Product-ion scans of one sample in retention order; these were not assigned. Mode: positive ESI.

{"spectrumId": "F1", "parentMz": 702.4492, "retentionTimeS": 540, "masses": [129.067,135.012,154.847,158.962,165.016,226.953,227.957,228.946,267.114,271.002,289.090,316.103,362.919,362.950,394.887,427.154,430.913,431.926,433.831,466.176,519.894,565.977,566.903,567.906,592.297,634.876,637.875,689.676,690.230,690.967,698.947,699.027,699.352,699.527,699.573,700.347], "heights": [172,230,186,208,172,999,168,248,181,248,172,195,159,234,159,177,314,159,168,181,177,239,557,252,168,261,181,164,225,230,243,279,208,172,203,252]}

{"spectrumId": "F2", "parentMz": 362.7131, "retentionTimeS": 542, "masses": [114.871,118.989,119.057,158.965,226.951,227.962,278.324,299.867,360.169,360.879,361.150], "heights": [150,190,36,375,999,174,213,138,115,75,430]}

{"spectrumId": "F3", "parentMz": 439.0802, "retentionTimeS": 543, "masses": [172.139,173.078,197.978,207.054,218.152,242.926,254.872,294.922,345.908,369.084,397.819,436.230,437.240,437.290,437.328], "heights": [418,112,408,265,438,398,296,489,367,377,387,306,999,418,306]}

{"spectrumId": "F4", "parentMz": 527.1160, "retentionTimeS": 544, "masses": [106.042,140.912,222.907,226.957,232.786,246.032,252.893,252.966,265.140,286.885,362.924,388.848,389.181,423.407,431.773,447.420,507.392,523.599,524.146,524.246,524.597,525.290,525.363], "heights": [187,235,253,325,235,229,175,307,283,247,265,187,205,295,235,132,150,162,253,217,187,999,265]}

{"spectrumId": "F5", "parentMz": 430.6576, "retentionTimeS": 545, "masses": [96.888,158.964,178.112,194.998,226.951,227.020,227.958,229.968,232.950,236.891,243.212,259.077,269.866,294.946,296.983,298.027,312.912,329.120,343.171,345.146,362.924,362.961,363.929,366.355,428.228,428.302,428.355], "heights": [171,359,109,125,999,56,155,49,43,69,135,171,168,155,132,115,105,168,135,132,877,152,92,86,195,129,105]}

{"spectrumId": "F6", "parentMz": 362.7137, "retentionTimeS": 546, "masses": [90.982,158.962,159.975,196.996,207.779,222.931,226.951,227.957,303.133,305.160,345.105,360.131,360.361,361.105,361.148], "heights": [61,220,88,81,115,65,999,117,67,58,117,88,79,99,115]}

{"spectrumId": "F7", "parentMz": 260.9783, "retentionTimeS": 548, "masses": [123.944,133.985,146.099,152.003,153.155,158.842,180.083,197.782,218.152,219.179,222.180,241.155,242.998,243.088,244.131,259.085], "heights": [554,433,470,457,421,433,349,421,566,590,349,445,373,229,241,999]}

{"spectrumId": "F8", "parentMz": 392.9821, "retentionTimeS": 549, "masses": [226.951,259.138,265.140,265.306,325.276,391.186], "heights": [468,829,999,638,786,808]}

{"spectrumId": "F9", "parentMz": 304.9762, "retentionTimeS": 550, "masses": [169.974,233.139,261.140,274.255,303.104,303.131], "heights": [128,553,659,999,701,532]}

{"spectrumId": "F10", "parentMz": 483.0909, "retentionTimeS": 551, "masses": [90.979,134.998,197.977,215.059,224.929,265.964,270.926,281.954,343.908,359.795,372.901,375.997,378.158,413.263,439.198,441.294,479.456,480.540,481.266,481.327], "heights": [238,201,227,174,116,291,222,164,169,196,248,180,196,201,217,280,74,322,999,227]}

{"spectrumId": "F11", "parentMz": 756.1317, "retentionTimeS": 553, "masses": [79.964,133.985,156.902,210.071,226.953,227.956,247.016,251.995,265.960,270.976,284.953,308.964,327.022,337.092,398.982,429.155,430.915,432.927,498.885,620.592,624.838,630.956,692.977,711.795,713.490,713.676,717.146,721.448,729.639,746.284,749.114,753.358,753.817,754.489], "heights": [364,420,420,374,999,513,392,383,392,569,355,486,551,429,374,383,429,420,644,392,411,345,355,420,355,374,420,364,607,523,383,401,420,355]}

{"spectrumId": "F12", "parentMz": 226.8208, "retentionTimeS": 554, "masses": [115.061,125.975,140.013,142.069,143.964,156.068,158.968,158.995,159.106,159.980,162.059,184.992,185.114,187.118,208.169,210.114,212.113,213.140], "heights": [999,454,303,348,635,681,938,182,681,832,514,605,877,590,287,439,605,635]}

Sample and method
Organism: Homo sapiens
Instrument: maXis
Preparation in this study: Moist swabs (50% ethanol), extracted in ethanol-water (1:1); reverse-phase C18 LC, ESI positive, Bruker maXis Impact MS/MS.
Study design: Skin swabs from many body sites of two healthy volunteers were analysed by LC-MS/MS to map the molecular composition of the skin surface in 3D. Beauty products used by the subjects and blanks are also included.
Run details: extract: ethanol-water (1:1); method: electrospray ionization (positive), C18 reverse phase, maXis Impact; clinical group: healthy; material: skin swab
Study: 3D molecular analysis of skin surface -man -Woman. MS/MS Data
